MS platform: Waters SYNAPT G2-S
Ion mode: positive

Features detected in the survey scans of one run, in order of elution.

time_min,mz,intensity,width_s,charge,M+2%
0.36,468.961,3.9e2,13,-,-
0.37,1171.295,7.3e2,5,-,-
0.37,258.271,5.0e2,7,-,-
0.37,1131.276,3.8e2,3,-,-
0.37,362.355,3.7e2,6,-,-
0.38,733.962,4.7e2,7,-,-
0.45,497.038,7.5e2,18,-,-
0.45,447.114,4.4e2,7,-,-
0.45,341.007,4.1e2,6,-,-
0.45,911.208,3.9e2,10,-,-
0.46,415.022,4.5e2,7,-,-
0.46,984.229,6.4e2,18,-,-
0.47,910.208,5.7e2,9,-,-
0.47,519.115,5.2e2,9,-,-
0.47,1099.270,4.2e2,3,-,-
0.47,468.958,3.7e2,6,-,-
0.47,442.160,3.8e2,4,-,-
0.48,950.252,5.8e2,6,-,-
0.49,802.202,4.1e2,7,-,-
0.49,503.085,6.6e2,6,1,-
0.49,521.961,6.2e2,19,-,-
0.49,1098.274,6.2e2,8,-,-
0.49,517.967,5.8e2,9,-,-
0.50,1025.255,4.9e2,18,-,-
0.50,1172.292,5.8e2,5,-,-
0.50,448.033,5.1e2,15,-,-
0.50,501.034,6.9e2,18,-,-
0.50,909.229,5.1e2,6,-,-
0.50,756.889,3.7e2,6,-,-
0.53,1169.286,8.2e2,10,-,-
0.53,240.262,7.9e2,6,-,-
0.53,762.178,6.1e2,9,-,-
0.53,121.038,4.5e2,9,-,-
0.53,1170.273,4.3e2,9,-,-
0.54,1097.256,5.0e2,8,-,-
0.54,1173.280,3.7e2,5,-,-
0.54,515.516,8.6e2,18,-,-
0.54,983.214,5.3e2,6,-,-
0.62,762.184,6.6e2,17,-,-
0.62,983.240,4.1e2,5,-,-
0.62,221.076,5.8e2,8,-,-
0.62,275.039,3.8e2,8,-,-
0.63,1058.253,5.2e2,2,-,-
0.63,876.232,4.3e2,2,-,-
0.63,219.081,3.8e2,3,-,-
0.63,799.201,5.0e2,3,-,-
0.63,250.070,4.0e2,1,-,-
0.63,801.206,6.2e2,1,-,-
0.63,1172.279,4.7e2,14,-,-
0.63,133.029,4.1e2,3,-,-
0.65,1056.227,5.5e2,2,-,-
0.66,984.239,4.5e2,4,-,-
0.66,800.212,6.1e2,4,-,-
0.67,141.034,5.0e2,5,-,-
0.67,361.081,3.9e2,15,-,-
0.67,1131.257,7.8e2,8,-,-
0.68,710.173,4.5e2,3,-,-
0.69,1097.258,6.3e2,9,-,-
0.69,1025.253,5.2e2,2,-,-
0.70,799.201,4.6e2,2,-,-
0.70,279.127,4.5e2,7,-,-
0.71,1172.272,5.0e2,7,-,-
0.71,762.188,4.5e2,7,-,-
0.71,984.225,4.6e2,6,-,-
0.71,947.227,4.4e2,6,-,-
0.75,951.248,3.8e2,7,-,-
0.80,1024.267,4.1e2,4,-,-
0.80,119.014,5.2e2,4,-,-
0.81,1096.288,6.0e2,6,-,-
0.81,835.209,5.6e2,2,1,-
0.81,251.015,5.2e2,1,-,-
0.81,93.000,5.3e2,10,-,-
0.81,875.238,5.2e2,2,-,-
0.81,463.089,4.7e2,3,-,-
0.81,113.004,4.4e2,7,-,-
0.81,361.077,4.1e2,8,-,-
0.81,141.034,5.8e2,10,-,-
0.82,115.019,7.1e2,10,-,-
0.83,1098.267,6.8e2,9,1,-
0.83,252.028,6.6e2,6,-,-
0.83,1172.297,4.8e2,1,-,-
0.83,346.167,6.8e2,9,1,-
0.83,1058.243,6.3e2,6,-,-
0.83,1025.253,4.5e2,6,1,-
0.84,324.949,4.0e2,2,-,-
0.84,1095.282,5.8e2,2,-,-
0.84,313.026,4.1e2,1,-,-
0.84,835.208,5.7e2,1,-,-
0.84,613.161,5.0e2,1,-,-
0.85,1129.249,5.6e2,2,-,-
0.85,876.231,4.7e2,6,-,-
0.85,950.252,4.3e2,7,-,-
0.87,1171.278,6.0e2,9,-,-
0.87,1098.273,6.1e2,5,1,25
0.87,801.209,5.7e2,14,-,-
0.87,910.224,4.6e2,3,-,-
0.88,161.041,6.3e2,7,-,-
0.88,258.271,3.9e2,6,-,-
0.91,537.147,4.4e2,5,-,-
0.93,284.322,7.9e2,15,-,-
0.94,799.218,4.9e2,6,-,-
0.94,1128.276,3.8e2,2,-,-
0.95,836.200,6.3e2,7,1,-
0.95,950.240,7.5e2,6,1,41
0.95,877.221,4.0e2,22,-,-
0.96,762.182,6.7e2,1,-,-
0.96,1132.257,5.7e2,6,-,-
0.96,284.323,5.7e2,1,-,-
0.96,1170.303,4.1e2,2,-,-
0.97,129.034,5.6e2,4,-,-
0.97,1131.269,5.0e2,4,-,-
0.97,910.215,5.0e2,11,1,-
0.97,950.227,4.8e2,1,-,-
0.97,836.206,4.3e2,3,-,-
0.97,1095.250,3.7e2,4,-,-
0.98,1095.280,5.3e2,3,-,-
0.98,949.223,4.1e2,3,-,-
1.01,112.894,4.8e2,4,-,-
1.01,519.966,4.6e2,3,-,-
1.01,427.061,4.3e2,3,-,-
1.01,1098.271,7.8e2,3,-,-
1.02,1025.255,5.1e2,9,-,-
1.02,836.197,6.7e2,4,-,-
1.03,230.242,4.2e2,4,-,-
1.05,1098.259,4.6e2,8,-,-
1.11,948.251,7.5e2,2,-,-
1.11,875.231,7.5e2,4,-,-
1.11,688.168,6.5e2,6,-,-
1.11,308.983,3.7e2,5,-,-
1.11,802.209,3.7e2,6,1,-
1.11,427.063,3.7e2,8,-,-
1.11,191.068,8.6e2,34,-,-
1.11,1171.294,4.7e2,1,-,-
1.11,1132.258,4.3e2,11,-,-
1.11,104.999,3.8e2,5,-,-
1.12,1058.243,6.4e2,7,-,-
1.14,336.086,5.9e2,2,-,-
1.14,1172.287,5.5e2,2,1,-
1.14,258.272,3.7e2,3,-,-
1.15,113.004,4.5e2,9,-,-
1.15,263.097,5.9e2,6,-,-
1.16,613.153,7.3e2,3,-,-
1.16,876.224,5.9e2,10,1,-
1.17,762.183,8.5e2,14,-,-
1.17,538.136,6.1e2,4,-,-
1.17,459.456,5.9e2,4,-,-
1.17,951.241,5.0e2,2,-,-
1.17,984.237,4.2e2,1,-,-
1.17,550.605,5.6e2,2,-,-
1.17,1058.245,5.0e2,5,-,-
1.17,688.160,4.3e2,2,-,-
1.18,836.190,4.6e2,2,-,-
1.18,985.222,4.0e2,2,-,-
1.18,1169.281,5.9e2,17,-,-
1.18,1133.255,4.0e2,2,-,-
1.19,447.114,4.8e2,9,-,-
1.19,984.229,7.0e2,8,-,-
1.19,1023.269,5.6e2,7,-,-
1.19,1131.249,4.7e2,2,-,-
1.20,762.176,3.8e2,2,-,-
1.20,950.237,8.1e2,4,-,-
1.20,1099.275,4.4e2,7,-,-
1.20,835.189,5.6e2,2,-,-
1.21,237.052,6.4e2,16,-,-
1.30,983.244,4.2e2,9,-,-
1.31,687.177,8.4e2,1,-,-
1.31,951.231,4.2e2,8,-,-
1.32,230.099,5.2e2,12,-,-
1.32,1128.273,4.5e2,1,-,-
1.32,799.203,5.8e2,6,-,-
1.32,242.275,5.2e2,2,-,-
1.33,98.974,8.6e2,25,-,-
1.33,836.201,7.7e2,2,-,-
1.33,1172.291,4.6e2,3,-,-
1.33,984.235,4.5e2,2,-,-
1.34,253.026,6.2e2,13,-,-
1.34,1131.266,4.9e2,2,-,-
1.34,877.221,3.8e2,6,-,-
1.34,950.241,7.0e2,15,-,-
1.34,163.038,3.9e2,2,-,-
1.35,800.199,3.6e2,2,-,-
1.35,279.130,3.8e2,3,-,-
1.35,1170.286,8.1e2,6,-,-
1.35,258.270,4.3e2,3,-,-
1.35,253.023,3.9e2,1,-,-
1.35,308.980,3.9e2,5,-,-
1.36,876.227,7.2e2,11,-,-
1.36,355.055,6.1e2,3,-,-
1.36,161.041,6.1e2,24,-,-
1.36,1021.241,5.0e2,2,-,-
1.36,550.605,5.5e2,5,-,-
1.36,1128.275,4.2e2,2,-,-
1.37,910.221,4.3e2,2,-,-
1.37,427.065,3.8e2,2,-,-
1.37,252.028,6.3e2,9,-,-
1.37,487.484,4.7e2,6,-,-
1.38,1171.295,6.0e2,5,-,-
1.39,112.894,5.1e2,7,-,-
1.39,1057.231,5.1e2,8,-,-
1.42,982.241,5.5e2,4,-,-
